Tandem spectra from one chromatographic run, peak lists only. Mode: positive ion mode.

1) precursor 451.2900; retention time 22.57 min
MAJOR, >30%: 415.316
MODERATE, 10-30%: 381.215 451.292
MINOR, <10%: 351.199 382.291 395.240 416.339 421.274 433.290 434.308

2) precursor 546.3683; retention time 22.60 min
MAJOR, >30%: 529.374
MODERATE, 10-30%: 249.053 487.316 528.447
MINOR, <10%: 177.032 490.297 510.449 511.333 527.677 546.376

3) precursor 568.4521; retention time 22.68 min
MAJOR, >30%: 358.216
MODERATE, 10-30%: 195.094 281.123 550.461
MINOR, <10%: 298.267 310.242 340.187 342.219 524.447 551.399

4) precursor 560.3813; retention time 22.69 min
MAJOR, >30%: 542.334 543.376 560.385
MODERATE, 10-30%: 343.046 417.125 445.344 489.385 490.397 501.255 525.383

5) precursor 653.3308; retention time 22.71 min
MAJOR, >30%: 597.263 598.255
MODERATE, 10-30%: 634.849 635.505
MINOR, <10%: 367.183 385.172 447.120 621.265 623.179 636.363

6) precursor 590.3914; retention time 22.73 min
MAJOR, >30%: 132.072 573.412
MODERATE, 10-30%: 177.042 572.404
MINOR, <10%: 380.231 381.270 447.261 530.450 555.408 560.361

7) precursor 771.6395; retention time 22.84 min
MAJOR, >30%: 753.528 754.559
MODERATE, 10-30%: 184.013 459.243 630.495 673.562
MINOR, <10%: 433.163 586.616 735.509 736.551

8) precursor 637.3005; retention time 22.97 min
MAJOR, >30%: 581.273
MODERATE, 10-30%: 582.289
MINOR, <10%: 525.193 577.419 607.350 619.508 629.023

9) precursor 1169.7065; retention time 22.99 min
MAJOR, >30%: 698.619 1151.691
MODERATE, 10-30%: 536.456 716.572 860.658 1152.795
MINOR, <10%: 518.568 554.785 856.519 1134.694

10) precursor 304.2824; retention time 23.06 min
MAJOR, >30%: 122.031 256.249 285.278 286.275
MODERATE, 10-30%: 258.243 287.196
MINOR, <10%: 248.132 249.139 268.330 284.295

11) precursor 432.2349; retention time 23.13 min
MAJOR, >30%: 342.983 343.962
MODERATE, 10-30%: 171.057 341.970 376.209 414.255 415.217
MINOR, <10%: 172.066 344.953 361.181

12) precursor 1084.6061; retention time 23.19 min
MAJOR, >30%: 535.301 819.466 857.481
MODERATE, 10-30%: 289.225 777.472 969.628 1067.612
MINOR, <10%: 493.285 573.383 909.560

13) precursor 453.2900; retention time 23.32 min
MAJOR, >30%: 353.202 367.258 382.223 383.191 397.256 415.311 416.316 435.302 453.290
MODERATE, 10-30%: 352.195

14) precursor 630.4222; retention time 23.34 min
MAJOR, >30%: 172.087 403.222 459.286 613.425
MODERATE, 10-30%: 612.473
MINOR, <10%: 155.037 341.272 342.295 347.163 574.362

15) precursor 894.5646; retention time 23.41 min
MAJOR, >30%: 653.239 709.300 765.445
MODERATE, 10-30%: 691.355 747.408 764.796
MINOR, <10%: 597.174 803.510 821.389 859.668

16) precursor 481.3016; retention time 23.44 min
MAJOR, >30%: 381.209 425.269 463.351
MODERATE, 10-30%: 445.328 451.377
MINOR, <10%: 340.285 369.280 421.267 462.476 464.526

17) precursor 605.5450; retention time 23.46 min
MAJOR, >30%: 265.191 605.551
MODERATE, 10-30%: 267.211
MINOR, <10%: 135.010 247.182 321.244 531.495 549.346 587.416 588.459

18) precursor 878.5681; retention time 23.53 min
MAJOR, >30%: 693.353 731.444 749.425
MODERATE, 10-30%: 527.311 637.285 748.794 787.471 805.397 843.616
MINOR, <10%: 675.353

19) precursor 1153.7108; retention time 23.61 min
MAJOR, >30%: 888.490 1038.616 1134.484 1135.658 1136.791
MODERATE, 10-30%: 579.302 797.636 862.742 1109.765 1118.113

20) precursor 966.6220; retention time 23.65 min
MAJOR, >30%: 837.484 875.565 893.531
MODERATE, 10-30%: 819.502 931.617 949.682
MINOR, <10%: 599.360 671.437 894.353 948.679

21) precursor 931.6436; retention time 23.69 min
MAJOR, >30%: 466.386
MODERATE, 10-30%: 671.533 913.552
MINOR, <10%: 286.978 448.425 655.352 657.453 713.562 875.592 895.846

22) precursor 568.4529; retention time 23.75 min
MAJOR, >30%: 195.083 281.136 358.195
MODERATE, 10-30%: 550.431 551.445
MINOR, <10%: 149.057 151.098 167.073 520.466 524.464

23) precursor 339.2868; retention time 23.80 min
MAJOR, >30%: 247.235 265.231 283.150 321.267
MODERATE, 10-30%: 95.102 121.054 135.068 149.084 269.246 282.160

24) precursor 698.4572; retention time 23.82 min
MAJOR, >30%: 625.360 681.424
MODERATE, 10-30%: 518.493 536.491 607.362 663.426 680.517
MINOR, <10%: 569.273 600.579 638.417

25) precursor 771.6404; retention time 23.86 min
MAJOR, >30%: 184.014 433.250 459.317 753.528 754.498
MODERATE, 10-30%: 432.291 460.273 461.244 637.480 735.446

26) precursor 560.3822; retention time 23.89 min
MAJOR, >30%: 542.378 543.359
MODERATE, 10-30%: 284.288 417.224 419.364 504.323 524.429 525.364
MINOR, <10%: 177.054 491.194

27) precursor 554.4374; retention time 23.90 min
MAJOR, >30%: 211.042 554.445
MODERATE, 10-30%: 267.123 344.202
MINOR, <10%: 295.164 326.169 506.436 510.439 536.439 537.395

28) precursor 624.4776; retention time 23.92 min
MAJOR, >30%: 337.173
MODERATE, 10-30%: 281.099
MINOR, <10%: 140.982 237.063 313.242 314.258 332.307 338.175 414.216 606.362

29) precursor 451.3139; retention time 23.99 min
MAJOR, >30%: 451.308
MODERATE, 10-30%: 351.178 415.313
MINOR, <10%: 369.188 381.179 395.228 413.285 421.278 433.325 434.287

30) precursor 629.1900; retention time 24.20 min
MAJOR, >30%: 341.264 342.259 611.433
MODERATE, 10-30%: 343.238 345.233 371.033 372.120 593.958 610.496 612.303

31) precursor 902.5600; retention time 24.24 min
MAJOR, >30%: 884.670 885.716
MODERATE, 10-30%: 866.619
MINOR, <10%: 297.180 357.208 571.412 642.557 843.630 846.492 858.701

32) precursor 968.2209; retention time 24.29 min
MAJOR, >30%: 594.189 595.194
MODERATE, 10-30%: 613.182 952.156
MINOR, <10%: 339.957 340.977 567.217 596.128 612.168

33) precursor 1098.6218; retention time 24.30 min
MAJOR, >30%: 549.341 833.464 857.479
MODERATE, 10-30%: 289.104 573.315 909.437
MINOR, <10%: 793.380 965.648 983.521 1081.657

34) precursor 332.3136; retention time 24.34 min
MAJOR, >30%: 122.044 284.274 314.273
MODERATE, 10-30%: 315.272
MINOR, <10%: 74.086 275.139 276.285 296.291 297.261 313.198

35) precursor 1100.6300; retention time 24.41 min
MAJOR, >30%: 834.469 835.477 859.460
MODERATE, 10-30%: 549.305 550.310 551.297 833.500 858.491 911.535 985.622

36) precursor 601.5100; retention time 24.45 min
MAJOR, >30%: 313.250 314.238 315.246
MINOR, <10%: 203.108 204.111 269.173 270.190 271.184 545.372 583.348

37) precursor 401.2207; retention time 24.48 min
MAJOR, >30%: 345.157 401.220
MINOR, <10%: 219.029 289.190 365.259 382.314 383.324

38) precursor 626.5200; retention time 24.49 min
MAJOR, >30%: 339.265 340.268
MINOR, <10%: 171.057 203.140 269.184 270.181 313.232 337.178 338.210 369.267

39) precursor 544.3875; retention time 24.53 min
MAJOR, >30%: 488.301 526.390 527.332
MODERATE, 10-30%: 184.029 270.335 332.288 457.350 487.466 509.398 525.455

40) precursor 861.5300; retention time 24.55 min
MAJOR, >30%: 600.539 601.533 843.590
MODERATE, 10-30%: 599.514 825.633 861.522
MINOR, <10%: 184.063 508.384 509.432 676.625

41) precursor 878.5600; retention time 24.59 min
MAJOR, >30%: 510.465 860.585
MODERATE, 10-30%: 184.008 594.488 712.508 842.586 861.635
MINOR, <10%: 286.964 693.622 844.611

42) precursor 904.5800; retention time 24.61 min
MAJOR, >30%: 286.975 886.631 887.691
MODERATE, 10-30%: 287.918 644.551 844.770 868.699
MINOR, <10%: 640.632 646.458 848.623

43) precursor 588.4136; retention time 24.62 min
MAJOR, >30%: 132.051 571.361
MODERATE, 10-30%: 532.319 570.455
MINOR, <10%: 341.324 392.267 425.341 542.531 544.609 553.316

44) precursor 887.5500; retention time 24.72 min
MAJOR, >30%: 627.565
MODERATE, 10-30%: 625.586 626.529 869.605
MINOR, <10%: 282.979 341.368 370.269 605.566 851.496 870.551

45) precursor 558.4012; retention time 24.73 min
MAJOR, >30%: 469.333 502.311 522.352 540.367 541.371
MODERATE, 10-30%: 271.182 299.171 417.304 485.341 549.625

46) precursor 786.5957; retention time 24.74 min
MAJOR, >30%: 183.987 768.508
MODERATE, 10-30%: 601.510
MINOR, <10%: 475.248 476.219 575.518 645.487 743.661 750.513 769.527

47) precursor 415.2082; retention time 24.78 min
MAJOR, >30%: 119.036
MODERATE, 10-30%: 295.083 397.280
MINOR, <10%: 91.062 126.989 132.993 247.057 277.072 279.078 359.204

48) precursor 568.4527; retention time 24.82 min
MAJOR, >30%: 281.155 568.456
MODERATE, 10-30%: 167.042 195.065 332.294 358.175 550.451
MINOR, <10%: 298.283 506.429 551.344

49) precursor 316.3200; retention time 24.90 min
MAJOR, >30%: 298.280
MODERATE, 10-30%: 270.250
MINOR, <10%: 106.066 260.154 271.153 296.294 299.308

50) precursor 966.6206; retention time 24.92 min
MAJOR, >30%: 545.335 763.462 781.453 819.528 837.467 841.559 859.584 875.557 897.623 931.629

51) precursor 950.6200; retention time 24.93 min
MAJOR, >30%: 690.622 821.543 890.768 932.665 933.682
MODERATE, 10-30%: 765.481 803.540 859.625 914.525 915.629

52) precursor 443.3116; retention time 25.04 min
MAJOR, >30%: 387.234
MODERATE, 10-30%: 270.316 425.300
MINOR, <10%: 271.219 331.161 369.252 373.246 407.264 424.442 426.275

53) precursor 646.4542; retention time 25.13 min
MAJOR, >30%: 132.073 437.325 503.273 628.517 629.448
MODERATE, 10-30%: 184.040 590.340 611.587 627.523 637.427

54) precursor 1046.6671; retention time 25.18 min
MAJOR, >30%: 1011.671 1028.678 1035.256 1046.667
MODERATE, 10-30%: 605.229 749.693 929.584 955.479 985.592 990.527

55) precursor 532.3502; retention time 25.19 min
MAJOR, >30%: 476.284
MODERATE, 10-30%: 474.283 475.360 514.356 515.355
MINOR, <10%: 391.371 420.248 473.323 477.285 513.438

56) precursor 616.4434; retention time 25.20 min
MAJOR, >30%: 560.321 580.311 581.397 598.294 599.349 607.554
MODERATE, 10-30%: 298.305 341.329 515.367 556.371

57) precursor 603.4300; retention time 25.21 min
MAJOR, >30%: 265.237 345.252 346.258
MODERATE, 10-30%: 163.080 290.226 319.215 321.305 529.552 547.397 585.400

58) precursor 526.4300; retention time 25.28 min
MAJOR, >30%: 507.496
MODERATE, 10-30%: 270.288 271.280 508.461
MINOR, <10%: 281.168 282.177

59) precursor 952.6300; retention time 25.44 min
MAJOR, >30%: 766.476 767.442 822.588 823.536
MODERATE, 10-30%: 710.423 711.406 805.512 861.571 879.554 917.652

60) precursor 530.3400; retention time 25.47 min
MAJOR, >30%: 474.290 475.272 513.324
MODERATE, 10-30%: 389.349 409.313 473.310 512.410
MINOR, <10%: 270.315 408.349 511.403

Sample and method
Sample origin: Homo sapiens
MS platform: LTQ Orbitrap Velos
Preparation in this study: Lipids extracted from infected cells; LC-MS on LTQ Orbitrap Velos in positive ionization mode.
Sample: treatment: mock infection; time: 0 h post-infection; method: lipidomics, positive ionization, LTQ Orbitrap Velos; strain: 2B4; dose: MOI 5; material: cells
Dataset: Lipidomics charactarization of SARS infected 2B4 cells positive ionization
